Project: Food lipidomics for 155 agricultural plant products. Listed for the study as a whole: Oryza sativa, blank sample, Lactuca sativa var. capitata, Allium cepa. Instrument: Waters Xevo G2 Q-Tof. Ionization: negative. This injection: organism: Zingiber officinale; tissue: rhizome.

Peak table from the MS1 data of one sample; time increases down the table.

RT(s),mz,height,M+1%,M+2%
42,483.310,2.9e2,-,-
42,797.254,3.2e2,-,-
42,134.866,2.8e2,-,-
43,750.194,4.1e2,-,-
43,373.222,3.2e2,-,-
43,497.160,3.2e2,-,-
43,236.102,3.5e2,-,-
43,373.214,3.5e2,-,-
44,383.242,8.1e2,-,-
44,496.029,5.6e2,-,-
44,187.944,2.1e2,-,-
44,311.222,8.4e2,-,-
44,437.259,2.5e2,-,-
44,649.326,1.8e2,-,-
45,464.113,4.9e2,-,-
45,305.174,3.7e2,-,-
45,317.211,2.8e2,-,-
45,634.148,2.8e2,-,-
45,144.883,2.2e2,-,-
45,292.161,4.2e2,-,-
46,404.242,6.2e2,-,-
46,622.119,4.6e2,-,-
46,583.290,3.3e2,-,-
46,395.208,3.0e2,-,-
48,109.040,5.3e2,-,-
48,101.932,4.2e2,-,-
48,310.217,4.2e2,-,-
48,574.084,3.9e2,-,-
48,191.019,2.7e2,-,-
48,312.228,2.6e2,-,-
48,162.838,6.1e2,-,-
48,257.818,4.8e2,-,-
48,768.285,4.5e2,-,-
48,456.236,4.0e2,-,-
48,490.068,3.9e2,-,-
48,769.277,3.0e2,-,-
48,421.131,2.2e2,-,-
48,189.858,2.2e2,-,-
48,187.939,2.0e2,-,-
50,319.191,8.6e2,-,-
